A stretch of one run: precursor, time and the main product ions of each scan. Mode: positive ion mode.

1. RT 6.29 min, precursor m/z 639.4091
peak|mz|Rel. Int.
1|155.069|105
2|200.103|62
3|203.798|40
4|257.140|42
5|271.147|41
6|287.152|51
7|301.143|56
8|331.180|38
9|391.198|50
10|419.231|38
11|465.202|43
12|553.289|113
13|627.757|43
14|639.407|999

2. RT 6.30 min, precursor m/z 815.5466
peak|mz|Rel. Int.
1|221.046|22
2|301.142|33
3|302.143|31
4|432.794|20
5|482.829|20
6|537.396|999
7|538.398|377
8|539.401|123

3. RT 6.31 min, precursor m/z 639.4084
peak|mz|Rel. Int.
1|111.045|48
2|141.057|81
3|155.068|47
4|156.079|85
5|197.079|50
6|200.105|65
7|232.088|54
8|240.921|52
9|243.120|54
10|287.147|62
11|553.296|138
12|553.309|64
13|625.103|62
14|639.409|999

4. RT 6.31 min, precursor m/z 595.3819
peak|mz|Rel. Int.
1|144.960|40
2|155.065|62
3|171.073|60
4|172.076|51
5|232.115|47
6|243.113|44
7|259.120|44
8|304.992|44
9|309.066|42
10|317.107|46
11|497.951|41
12|509.274|254
13|552.016|44
14|595.382|999

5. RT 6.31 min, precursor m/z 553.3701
peak|mz|Rel. Int.
1|111.040|86
2|186.091|81
3|199.093|75
4|201.072|86
5|287.148|95
6|305.152|81
7|314.975|85
8|331.187|86
9|411.196|83
10|425.422|83
11|465.252|102
12|512.733|78
13|551.355|999
14|553.365|115

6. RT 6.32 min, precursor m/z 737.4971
peak|mz|Rel. Int.
1|234.999|113
2|357.143|138
3|368.267|116
4|402.856|102
5|500.717|135
6|519.596|127
7|532.827|119
8|537.392|135
9|537.445|110
10|560.758|107
11|621.818|138
12|649.454|99
13|733.094|104
14|737.502|999

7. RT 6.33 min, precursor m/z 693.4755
peak|mz|Rel. Int.
1|135.003|57
2|177.117|57
3|229.027|69
4|292.901|56
5|301.134|53
6|302.932|90
7|311.287|65
8|359.249|57
9|403.109|62
10|518.096|52
11|537.375|57
12|537.405|65
13|638.606|54
14|693.477|999

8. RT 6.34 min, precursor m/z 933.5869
peak|mz|Rel. Int.
1|123.952|104
2|158.956|91
3|289.887|100
4|343.816|99
5|387.123|87
6|419.186|319
7|420.190|140
8|421.246|112
9|439.057|95
10|495.795|81
11|527.311|85
12|537.395|999
13|538.405|743
14|539.394|128

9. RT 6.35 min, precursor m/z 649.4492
peak|mz|Rel. Int.
1|171.007|59
2|240.927|46
3|288.922|51
4|314.883|53
5|327.193|45
6|357.135|51
7|371.176|47
8|381.173|59
9|424.762|54
10|478.313|55
11|578.518|95
12|583.310|49
13|646.430|46
14|649.453|999

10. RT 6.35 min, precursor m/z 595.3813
peak|mz|Rel. Int.
1|162.968|170
2|171.062|125
3|214.919|131
4|234.087|128
5|243.118|152
6|287.159|131
7|293.211|185
8|303.146|131
9|375.197|118
10|378.783|125
11|509.264|179
12|511.287|128
13|592.391|125
14|595.382|999

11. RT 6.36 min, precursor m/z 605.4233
peak|mz|Rel. Int.
1|149.074|64
2|190.015|68
3|285.872|65
4|310.810|65
5|326.178|62
6|339.111|65
7|367.439|86
8|381.072|64
9|410.288|65
10|429.451|68
11|537.391|110
12|538.414|83
13|539.402|65
14|605.428|999

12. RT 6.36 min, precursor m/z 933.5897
peak|mz|Rel. Int.
1|220.940|95
2|295.974|155
3|361.795|102
4|419.002|93
5|419.184|367
6|420.193|124
7|421.200|117
8|474.009|105
9|500.752|167
10|537.396|999
11|538.393|699
12|539.400|122
13|606.140|98
14|685.048|110

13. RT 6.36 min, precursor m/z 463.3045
peak|mz|Rel. Int.
1|156.080|110
2|169.092|90
3|171.058|87
4|186.091|142
5|215.086|103
6|255.001|106
7|289.152|135
8|335.974|90
9|377.217|101
10|378.199|87
11|381.282|117
12|397.116|96
13|418.151|87
14|463.303|999

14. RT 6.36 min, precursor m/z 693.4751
peak|mz|Rel. Int.
1|150.978|360
2|184.860|426
3|219.947|401
4|271.146|303
5|291.166|279
6|371.172|295
7|390.977|287
8|413.269|311
9|441.148|279
10|517.742|287
11|533.167|279
12|583.983|287
13|626.073|287
14|693.476|999

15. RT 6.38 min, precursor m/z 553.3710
peak|mz|Rel. Int.
1|171.067|117
2|178.899|105
3|185.022|144
4|191.877|103
5|199.087|128
6|215.087|166
7|218.956|111
8|281.030|117
9|331.161|114
10|448.949|125
11|465.235|125
12|551.356|999
13|551.492|125
14|553.367|108

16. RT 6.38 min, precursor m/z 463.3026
peak|mz|Rel. Int.
1|111.047|59
2|127.037|100
3|131.053|69
4|146.031|62
5|185.115|58
6|294.271|70
7|309.920|63
8|336.967|75
9|365.138|77
10|377.193|59
11|387.302|74
12|392.217|59
13|401.156|66
14|463.304|999

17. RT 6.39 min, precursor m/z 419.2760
peak|mz|Rel. Int.
1|99.080|85
2|150.990|171
3|248.859|142
4|253.008|114
5|259.973|83
6|277.007|94
7|282.855|148
8|293.139|100
9|294.148|137
10|327.719|111
11|333.163|97
12|339.408|65
13|375.259|122
14|419.277|999

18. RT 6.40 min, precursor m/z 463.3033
peak|mz|Rel. Int.
1|133.070|143
2|152.904|117
3|186.088|250
4|188.067|117
5|243.032|166
6|337.170|242
7|365.157|250
8|377.196|128
9|385.288|119
10|420.196|149
11|421.192|119
12|450.033|125
13|456.308|125
14|463.307|999

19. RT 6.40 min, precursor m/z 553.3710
peak|mz|Rel. Int.
1|171.062|184
2|199.100|184
3|199.138|259
4|217.108|224
5|220.747|199
6|287.150|224
7|306.116|209
8|326.064|204
9|332.093|288
10|371.168|239
11|419.336|204
12|466.253|253
13|479.132|209
14|551.356|999

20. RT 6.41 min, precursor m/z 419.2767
peak|mz|Rel. Int.
1|123.113|125
2|180.941|122
3|187.070|147
4|213.132|86
5|293.153|141
6|294.142|102
7|298.287|96
8|325.913|96
9|333.167|163
10|349.180|90
11|361.311|131
12|376.320|102
13|405.417|147
14|419.272|999

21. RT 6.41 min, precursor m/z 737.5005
peak|mz|Rel. Int.
1|190.966|204
2|312.226|250
3|371.134|250
4|371.168|238
5|400.383|301
6|411.164|199
7|413.273|233
8|448.199|340
9|486.782|250
10|538.581|233
11|564.326|227
12|669.047|204
13|721.388|204
14|737.504|999

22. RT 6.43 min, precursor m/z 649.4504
peak|mz|Rel. Int.
1|128.970|87
2|243.945|56
3|271.149|84
4|295.071|68
5|323.256|68
6|329.202|68
7|404.860|90
8|501.778|57
9|509.313|59
10|545.369|56
11|565.126|57
12|579.322|79
13|597.514|73
14|649.453|999

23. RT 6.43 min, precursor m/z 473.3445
peak|mz|Rel. Int.
1|188.999|42
2|224.096|61
3|292.165|77
4|303.899|55
5|306.155|51
6|351.132|64
7|387.353|60
8|394.314|56
9|403.192|46
10|417.744|59
11|444.994|50
12|453.876|51
13|468.527|43
14|473.347|999

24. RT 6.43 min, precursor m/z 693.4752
peak|mz|Rel. Int.
1|274.176|128
2|281.134|181
3|371.164|259
4|401.157|131
5|411.083|128
6|489.134|131
7|506.241|142
8|537.413|149
9|593.730|184
10|598.984|138
11|604.868|124
12|644.867|142
13|672.061|128
14|693.477|999

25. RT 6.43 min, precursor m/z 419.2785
peak|mz|Rel. Int.
1|121.101|302
2|133.983|269
3|174.100|369
4|248.210|411
5|259.034|344
6|269.748|319
7|293.132|386
8|359.256|285
9|369.303|311
10|372.285|411
11|376.316|285
12|416.289|285
13|417.289|285
14|419.279|999

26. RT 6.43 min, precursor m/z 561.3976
peak|mz|Rel. Int.
1|200.085|354
2|214.109|524
3|251.135|419
4|263.115|274
5|280.183|298
6|286.899|387
7|299.202|346
8|387.161|282
9|410.152|322
10|443.991|330
11|499.320|354
12|520.277|306
13|559.416|338
14|561.391|999

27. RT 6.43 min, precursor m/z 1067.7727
peak|mz|Rel. Int.
1|226.974|133
2|306.893|147
3|313.184|251
4|389.185|150
5|402.948|136
6|442.864|164
7|470.817|133
8|535.016|143
9|537.395|217
10|551.110|168
11|551.428|140
12|552.035|196
13|553.373|999
14|554.365|297

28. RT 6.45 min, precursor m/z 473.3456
peak|mz|Rel. Int.
1|272.932|77
2|277.256|63
3|335.799|106
4|337.168|71
5|343.148|73
6|361.201|67
7|388.796|67
8|392.900|96
9|398.279|75
10|399.162|88
11|432.202|67
12|461.527|88
13|471.236|77
14|473.347|999

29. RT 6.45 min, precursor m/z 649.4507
peak|mz|Rel. Int.
1|149.021|113
2|162.973|84
3|269.141|86
4|281.851|82
5|299.756|91
6|323.044|113
7|323.288|77
8|350.278|124
9|371.168|91
10|372.169|77
11|433.121|84
12|443.236|75
13|544.523|84
14|649.451|999

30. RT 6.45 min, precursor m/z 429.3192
peak|mz|Rel. Int.
1|111.045|73
2|181.839|115
3|242.090|78
4|251.242|92
5|283.270|80
6|300.680|90
7|304.885|80
8|311.299|301
9|324.337|73
10|364.823|83
11|369.135|76
12|371.163|73
13|426.359|80
14|429.321|999

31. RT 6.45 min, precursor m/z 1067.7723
peak|mz|Rel. Int.
1|164.981|199
2|313.175|601
3|371.153|199
4|396.233|230
5|424.823|241
6|507.128|204
7|530.826|230
8|537.379|288
9|553.294|241
10|553.370|999
11|554.367|863
12|555.380|324
13|599.363|204
14|727.650|209

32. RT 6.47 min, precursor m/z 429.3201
peak|mz|Rel. Int.
1|159.063|114
2|190.124|148
3|261.268|114
4|282.189|135
5|311.294|407
6|312.296|118
7|312.923|128
8|324.316|151
9|328.270|128
10|331.027|185
11|339.166|138
12|345.245|148
13|381.161|138
14|429.322|999

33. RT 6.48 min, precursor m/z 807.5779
peak|mz|Rel. Int.
1|293.176|59
2|358.950|42
3|367.061|37
4|400.913|40
5|451.161|38
6|492.785|40
7|521.312|38
8|537.274|38
9|537.396|999
10|538.401|348
11|539.347|38
12|539.391|135
13|540.416|52
14|720.335|38

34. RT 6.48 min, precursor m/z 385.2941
peak|mz|Rel. Int.
1|162.937|154
2|177.167|158
3|191.172|130
4|198.972|107
5|200.996|221
6|217.105|115
7|234.989|178
8|258.205|91
9|259.300|91
10|282.808|91
11|283.762|107
12|310.319|182
13|329.169|134
14|385.291|999

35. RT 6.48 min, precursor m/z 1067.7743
peak|mz|Rel. Int.
1|133.988|227
2|208.876|194
3|222.923|227
4|226.968|217
5|265.960|227
6|313.180|504
7|314.181|213
8|357.910|208
9|366.764|217
10|537.389|333
11|553.371|999
12|554.376|250
13|555.380|527
14|779.041|199

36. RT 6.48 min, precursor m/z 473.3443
peak|mz|Rel. Int.
1|111.152|464
2|153.074|447
3|159.114|359
4|174.092|333
5|183.019|491
6|204.091|386
7|218.927|315
8|311.263|394
9|343.214|263
10|347.052|464
11|376.822|263
12|427.177|368
13|457.308|307
14|473.339|999

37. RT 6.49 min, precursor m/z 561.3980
peak|mz|Rel. Int.
1|159.076|46
2|203.143|55
3|260.846|49
4|262.230|75
5|293.180|65
6|297.283|49
7|306.171|55
8|310.130|53
9|393.243|56
10|432.512|47
11|436.769|49
12|509.151|49
13|527.712|49
14|561.397|999

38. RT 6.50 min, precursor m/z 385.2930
peak|mz|Rel. Int.
1|107.890|213
2|109.105|378
3|134.057|359
4|144.001|485
5|146.098|427
6|153.032|398
7|163.135|175
8|182.990|310
9|243.153|271
10|256.965|330
11|381.457|213
12|385.294|999

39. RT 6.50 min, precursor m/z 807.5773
peak|mz|Rel. Int.
1|105.005|213
2|156.944|198
3|215.021|250
4|226.947|193
5|297.230|224
6|373.149|198
7|376.134|203
8|407.125|208
9|536.624|297
10|537.396|999
11|538.035|203
12|538.394|817
13|539.378|213
14|665.215|245

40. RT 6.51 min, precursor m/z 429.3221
peak|mz|Rel. Int.
1|172.999|231
2|179.981|236
3|181.201|215
4|201.922|295
5|206.988|220
6|214.992|215
7|218.111|177
8|303.218|172
9|311.280|210
10|322.208|263
11|347.148|156
12|370.688|156
13|372.177|166
14|429.318|999

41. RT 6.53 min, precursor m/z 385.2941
peak|mz|Rel. Int.
1|95.086|424
2|145.017|265
3|153.052|300
4|167.056|362
5|201.001|327
6|216.993|513
7|257.115|292
8|302.297|362
9|312.163|416
10|383.280|371
11|385.300|999

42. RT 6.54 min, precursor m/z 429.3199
peak|mz|Rel. Int.
1|113.960|42
2|141.123|62
3|174.084|42
4|243.824|66
5|247.111|54
6|291.343|52
7|311.296|117
8|340.006|44
9|357.169|55
10|362.310|86
11|386.191|56
12|386.801|69
13|427.321|55
14|429.320|999

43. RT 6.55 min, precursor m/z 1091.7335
peak|mz|Rel. Int.
1|242.964|198
2|312.860|212
3|339.159|217
4|371.168|259
5|409.157|353
6|537.391|221
7|549.121|207
8|577.343|999
9|577.700|189
10|577.800|217
11|578.328|495
12|578.362|349
13|579.325|782
14|580.380|217

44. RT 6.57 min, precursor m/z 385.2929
peak|mz|Rel. Int.
1|147.100|83
2|184.887|78
3|185.022|34
4|189.064|115
5|216.984|115
6|250.939|81
7|293.862|66
8|299.019|37
9|300.065|39
10|324.322|122
11|336.317|81
12|336.934|59
13|339.984|113
14|385.295|999

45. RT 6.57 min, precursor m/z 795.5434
peak|mz|Rel. Int.
1|141.116|171
2|216.984|219
3|227.130|146
4|232.236|150
5|277.965|179
6|317.211|166
7|369.150|162
8|378.218|158
9|468.164|154
10|538.392|195
11|595.393|154
12|596.098|162
13|690.302|146
14|795.540|999

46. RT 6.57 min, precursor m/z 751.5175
peak|mz|Rel. Int.
1|187.064|72
2|235.102|95
3|240.961|74
4|255.910|87
5|328.955|71
6|350.892|58
7|392.280|69
8|438.868|60
9|481.378|60
10|537.410|132
11|574.036|60
12|671.276|60
13|690.282|71
14|751.520|999

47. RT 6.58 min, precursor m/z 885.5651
peak|mz|Rel. Int.
1|135.008|234
2|222.098|168
3|233.129|172
4|280.230|199
5|287.881|157
6|316.832|161
7|343.221|268
8|369.127|161
9|371.166|999
10|372.163|268
11|389.231|199
12|389.864|161
13|537.413|245
14|635.063|165

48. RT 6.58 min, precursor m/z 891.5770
peak|mz|Rel. Int.
1|226.953|344
2|261.863|292
3|295.940|298
4|371.174|279
5|372.146|383
6|376.241|292
7|378.185|305
8|477.177|318
9|488.847|279
10|537.391|999
11|538.401|532
12|539.467|285
13|654.291|344
14|671.044|324

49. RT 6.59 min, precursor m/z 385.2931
peak|mz|Rel. Int.
1|109.028|64
2|135.047|91
3|177.106|66
4|181.054|105
5|187.080|83
6|241.152|91
7|271.136|97
8|282.202|62
9|293.159|54
10|308.810|81
11|309.328|70
12|309.972|76
13|382.208|54
14|385.293|999

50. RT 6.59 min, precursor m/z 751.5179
peak|mz|Rel. Int.
1|153.047|62
2|217.084|73
3|275.895|85
4|288.922|92
5|446.203|63
6|497.151|63
7|537.390|62
8|538.414|60
9|540.415|68
10|569.349|73
11|586.617|65
12|663.000|67
13|749.593|68
14|751.517|999

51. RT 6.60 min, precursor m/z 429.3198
peak|mz|Rel. Int.
1|147.030|155
2|163.019|203
3|193.054|151
4|228.199|174
5|311.319|245
6|313.307|155
7|329.100|137
8|330.119|292
9|349.183|189
10|377.038|160
11|385.182|155
12|387.141|231
13|393.148|132
14|429.316|999

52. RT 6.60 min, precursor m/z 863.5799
peak|mz|Rel. Int.
1|143.009|147
2|234.913|186
3|275.106|147
4|293.933|155
5|345.203|143
6|348.295|147
7|349.175|159
8|349.235|151
9|354.166|139
10|401.954|143
11|430.870|155
12|537.394|999
13|538.393|368
14|538.473|294

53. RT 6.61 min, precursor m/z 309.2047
peak|mz|Rel. Int.
1|95.082|554
2|101.059|489
3|102.917|510
4|110.971|576
5|117.027|576
6|121.016|999
7|128.978|478
8|144.857|521
9|146.934|467
10|162.128|478
11|164.935|467
12|164.999|630
13|190.070|413
14|222.980|467

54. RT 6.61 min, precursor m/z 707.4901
peak|mz|Rel. Int.
1|120.965|43
2|215.089|35
3|283.806|34
4|383.742|36
5|419.164|46
6|452.714|38
7|537.401|83
8|538.403|35
9|540.397|44
10|594.462|43
11|637.976|38
12|652.119|33
13|705.576|36
14|707.489|999

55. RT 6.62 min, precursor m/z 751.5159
peak|mz|Rel. Int.
1|151.970|266
2|231.031|236
3|236.159|186
4|239.086|191
5|240.964|311
6|242.955|211
7|329.870|196
8|489.402|261
9|537.398|371
10|538.392|226
11|584.931|191
12|678.655|196
13|709.383|191
14|751.522|999

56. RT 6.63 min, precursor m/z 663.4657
peak|mz|Rel. Int.
1|205.935|22
2|218.923|25
3|240.966|25
4|269.872|22
5|327.942|22
6|331.176|25
7|376.281|24
8|404.183|23
9|429.508|20
10|482.272|24
11|494.014|22
12|592.749|22
13|654.484|23
14|663.464|999

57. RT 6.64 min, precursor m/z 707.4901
peak|mz|Rel. Int.
1|95.856|119
2|153.084|101
3|159.973|107
4|162.047|159
5|311.298|103
6|389.176|107
7|465.005|101
8|537.400|204
9|538.403|132
10|611.183|112
11|645.387|96
12|662.964|114
13|704.293|103
14|707.485|999

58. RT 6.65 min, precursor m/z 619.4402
peak|mz|Rel. Int.
1|186.953|52
2|188.948|82
3|231.875|54
4|240.957|48
5|242.953|71
6|295.084|49
7|344.217|54
8|491.059|48
9|537.390|53
10|538.394|65
11|577.333|87
12|580.318|50
13|617.418|51
14|619.438|999

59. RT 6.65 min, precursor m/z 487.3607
peak|mz|Rel. Int.
1|132.048|322
2|156.038|333
3|197.078|422
4|207.062|289
5|285.239|444
6|371.217|377
7|383.149|422
8|389.958|322
9|401.176|389
10|443.290|333
11|447.150|344
12|451.871|189
13|484.566|444
14|487.361|999

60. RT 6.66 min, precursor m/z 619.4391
peak|mz|Rel. Int.
1|108.055|26
2|153.042|26
3|168.954|25
4|240.960|101
5|242.957|72
6|296.114|31
7|409.154|32
8|419.662|29
9|437.233|27
10|438.222|33
11|537.399|46
12|538.401|28
13|577.344|27
14|619.440|999

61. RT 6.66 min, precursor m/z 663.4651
peak|mz|Rel. Int.
1|162.937|101
2|201.012|85
3|203.100|98
4|218.977|85
5|241.122|105
6|252.955|96
7|330.105|114
8|357.154|101
9|366.943|126
10|423.675|103
11|434.397|107
12|537.407|98
13|660.947|103
14|663.465|999

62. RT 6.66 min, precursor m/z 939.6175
peak|mz|Rel. Int.
1|281.144|41
2|310.144|26
3|327.141|26
4|365.193|159
5|366.201|70
6|383.313|26
7|425.216|999
8|425.296|26
9|426.133|26
10|426.217|300
11|427.222|77
12|537.396|422
13|538.397|217
14|539.393|83

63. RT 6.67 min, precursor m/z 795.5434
peak|mz|Rel. Int.
1|282.955|456
2|284.900|388
3|389.259|407
4|417.264|553
5|450.287|543
6|450.793|427
7|451.275|640
8|491.867|378
9|534.873|388
10|539.384|466
11|539.400|407
12|594.898|388
13|786.949|495
14|795.547|999

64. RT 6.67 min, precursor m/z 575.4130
peak|mz|Rel. Int.
1|173.085|38
2|173.130|33
3|186.952|29
4|187.849|33
5|240.963|43
6|250.958|30
7|332.194|33
8|334.873|29
9|343.269|29
10|366.874|39
11|393.198|44
12|409.157|29
13|540.837|31
14|575.413|999

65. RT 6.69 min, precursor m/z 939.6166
peak|mz|Rel. Int.
1|103.915|46
2|207.062|59
3|281.138|70
4|311.291|44
5|365.194|154
6|366.196|141
7|421.230|39
8|425.215|999
9|426.219|268
10|427.216|44
11|537.393|441
12|538.400|189
13|539.394|99
14|540.268|39

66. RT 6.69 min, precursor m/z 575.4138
peak|mz|Rel. Int.
1|235.151|25
2|240.958|43
3|245.122|23
4|257.891|22
5|339.394|22
6|348.737|22
7|369.973|19
8|393.225|50
9|409.140|21
10|418.493|22
11|499.035|21
12|533.195|23
13|573.408|26
14|575.414|999

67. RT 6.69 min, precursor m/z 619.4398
peak|mz|Rel. Int.
1|153.160|67
2|158.971|75
3|162.932|73
4|186.949|87
5|188.928|77
6|240.958|290
7|242.956|139
8|271.034|71
9|400.845|75
10|409.157|119
11|430.453|91
12|475.805|75
13|540.397|70
14|619.440|999

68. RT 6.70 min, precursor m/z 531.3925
peak|mz|Rel. Int.
1|128.947|57
2|143.017|100
3|144.017|72
4|144.967|51
5|158.953|51
6|161.025|53
7|200.139|60
8|308.188|48
9|330.998|55
10|377.375|52
11|385.186|65
12|395.025|67
13|529.437|52
14|531.387|999

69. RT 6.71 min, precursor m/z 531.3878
peak|mz|Rel. Int.
1|113.127|30
2|140.139|30
3|143.013|96
4|144.020|72
5|169.198|31
6|235.001|49
7|309.049|32
8|349.160|30
9|350.200|34
10|503.653|30
11|509.215|30
12|525.768|38
13|526.010|31
14|531.390|999

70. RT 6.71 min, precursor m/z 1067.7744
peak|mz|Rel. Int.
1|128.955|89
2|378.858|94
3|475.272|94
4|520.301|105
5|537.400|96
6|539.413|102
7|551.403|98
8|553.286|98
9|553.375|999
10|554.372|286
11|555.379|268
12|556.366|137
13|559.209|120
14|625.791|102

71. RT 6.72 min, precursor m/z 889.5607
peak|mz|Rel. Int.
1|101.064|135
2|184.893|143
3|264.172|154
4|372.163|249
5|374.250|187
6|374.291|157
7|377.325|209
8|378.145|154
9|458.420|139
10|488.101|146
11|537.397|999
12|538.404|823
13|539.379|227
14|638.788|146

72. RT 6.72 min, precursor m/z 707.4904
peak|mz|Rel. Int.
1|158.969|152
2|219.001|141
3|228.148|145
4|257.125|148
5|304.149|119
6|340.304|148
7|367.253|159
8|515.541|116
9|527.010|119
10|537.390|214
11|539.393|134
12|579.976|116
13|704.221|188
14|707.492|999

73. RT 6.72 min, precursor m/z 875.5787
peak|mz|Rel. Int.
1|133.068|92
2|158.967|84
3|189.124|199
4|226.953|110
5|286.910|86
6|288.936|110
7|321.095|94
8|354.800|100
9|361.181|608
10|361.236|86
11|362.183|90
12|537.393|999
13|538.397|182
14|539.398|100

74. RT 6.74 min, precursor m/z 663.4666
peak|mz|Rel. Int.
1|148.985|88
2|206.976|114
3|283.260|101
4|363.205|103
5|371.172|101
6|392.691|93
7|419.157|116
8|452.105|93
9|537.394|106
10|545.741|103
11|562.423|95
12|646.460|103
13|661.516|101
14|663.465|999

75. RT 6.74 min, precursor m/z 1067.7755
peak|mz|Rel. Int.
1|265.973|133
2|313.178|260
3|314.184|99
4|315.046|114
5|348.879|93
6|444.809|93
7|537.389|213
8|538.390|133
9|538.406|171
10|553.376|999
11|554.389|332
12|555.376|199
13|556.390|114
14|557.281|141

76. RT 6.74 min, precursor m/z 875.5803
peak|mz|Rel. Int.
1|158.961|250
2|216.985|211
3|243.936|201
4|295.099|206
5|305.128|181
6|357.149|186
7|361.177|598
8|362.162|211
9|537.399|999
10|538.401|607
11|539.401|446
12|541.328|191
13|588.364|206
14|642.429|206

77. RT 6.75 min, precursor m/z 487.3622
peak|mz|Rel. Int.
1|220.996|47
2|302.149|60
3|305.158|44
4|371.774|51
5|382.979|50
6|402.158|44
7|428.783|72
8|430.478|48
9|437.028|42
10|438.360|59
11|459.404|44
12|466.681|56
13|471.288|56
14|487.361|999

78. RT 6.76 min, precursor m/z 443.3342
peak|mz|Rel. Int.
1|99.954|39
2|162.151|56
3|189.829|67
4|199.127|42
5|261.133|113
6|261.155|46
7|262.140|50
8|300.270|54
9|318.074|48
10|399.222|59
11|436.766|66
12|437.485|64
13|441.671|40
14|443.335|999

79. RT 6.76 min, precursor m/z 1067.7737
peak|mz|Rel. Int.
1|313.177|234
2|344.347|127
3|371.160|102
4|406.865|125
5|505.381|132
6|537.391|249
7|551.876|102
8|552.218|130
9|552.444|125
10|553.102|109
11|553.373|999
12|554.377|506
13|555.267|104
14|555.368|262

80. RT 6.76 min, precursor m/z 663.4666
peak|mz|Rel. Int.
1|173.117|321
2|205.933|314
3|331.086|250
4|370.222|328
5|409.149|243
6|445.141|314
7|463.252|321
8|492.066|257
9|531.390|271
10|537.415|371
11|647.290|285
12|656.534|435
13|661.491|285
14|663.467|999

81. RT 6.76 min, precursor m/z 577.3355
peak|mz|Rel. Int.
1|222.955|131
2|240.965|142
3|242.958|115
4|277.163|98
5|311.299|90
6|331.209|96
7|343.211|117
8|349.824|119
9|411.164|96
10|426.347|90
11|552.367|107
12|574.442|90
13|575.349|140
14|575.414|999

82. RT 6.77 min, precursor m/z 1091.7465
peak|mz|Rel. Int.
1|108.055|151
2|143.018|154
3|240.960|394
4|257.007|142
5|332.746|133
6|354.998|154
7|409.147|353
8|411.142|231
9|577.337|999
10|578.111|154
11|578.343|350
12|579.328|542
13|580.351|302
14|757.221|142

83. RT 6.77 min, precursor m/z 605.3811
peak|mz|Rel. Int.
1|160.942|186
2|180.944|226
3|184.887|215
4|215.857|290
5|264.116|250
6|269.938|354
7|282.283|285
8|331.115|186
9|435.228|296
10|468.867|215
11|537.392|999
12|539.362|215
13|551.965|261
14|603.408|320

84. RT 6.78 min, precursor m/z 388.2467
peak|mz|Rel. Int.
1|107.050|490
2|112.045|386
3|132.083|424
4|134.096|443
5|148.114|980
6|149.094|886
7|165.007|481
8|167.005|528
9|167.110|509
10|176.107|547
11|195.131|603
12|209.113|556
13|276.128|999
14|328.246|424

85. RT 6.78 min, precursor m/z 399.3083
peak|mz|Rel. Int.
1|97.064|95
2|116.948|82
3|138.863|93
4|158.931|73
5|158.961|75
6|169.064|95
7|208.201|95
8|237.112|66
9|283.288|135
10|284.267|66
11|301.099|109
12|313.308|77
13|397.463|120
14|399.312|999

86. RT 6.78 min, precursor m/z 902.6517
peak|mz|Rel. Int.
1|150.117|50
2|194.115|80
3|276.124|68
4|328.228|90
5|385.178|63
6|386.179|70
7|387.161|49
8|388.247|999
9|389.254|598
10|390.251|49
11|391.297|82
12|537.396|384
13|538.399|203
14|540.410|70

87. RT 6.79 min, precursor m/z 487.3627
peak|mz|Rel. Int.
1|119.047|319
2|124.121|194
3|135.043|333
4|146.995|35
5|203.067|201
6|293.082|340
7|327.331|35
8|343.189|284
9|367.219|361
10|385.121|208
11|441.463|146
12|485.489|97
13|487.362|999

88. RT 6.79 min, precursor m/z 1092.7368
peak|mz|Rel. Int.
1|240.959|444
2|242.957|156
3|316.841|127
4|358.006|110
5|393.067|103
6|409.151|384
7|410.153|135
8|411.143|209
9|412.146|101
10|577.340|999
11|578.342|205
12|579.336|499
13|581.342|148
14|858.312|108

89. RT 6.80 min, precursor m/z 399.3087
peak|mz|Rel. Int.
1|146.110|125
2|217.105|76
3|233.923|72
4|260.111|74
5|271.963|12
6|282.862|30
7|283.270|95
8|300.153|28
9|310.313|65
10|318.891|97
11|336.872|65
12|339.889|93
13|340.348|83
14|399.308|999

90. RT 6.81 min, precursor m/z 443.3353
peak|mz|Rel. Int.
1|115.040|202
2|149.111|187
3|194.939|261
4|199.115|202
5|251.015|162
6|275.110|177
7|354.856|69
8|359.301|162
9|385.171|148
10|441.353|118
11|443.339|999

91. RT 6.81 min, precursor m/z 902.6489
peak|mz|Rel. Int.
1|159.011|133
2|184.885|127
3|204.154|127
4|385.183|463
5|386.296|136
6|387.180|133
7|387.212|143
8|388.249|999
9|389.263|320
10|391.247|225
11|520.355|130
12|537.397|349
13|538.400|333
14|563.188|140

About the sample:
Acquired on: maXis
Run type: standard
Method: Bruker maXis qTOF, positive ESI, C18 reversed phase LC-MS/MS
Material: natural product library compound MLS001141300
Data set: NIH Natural Products Library
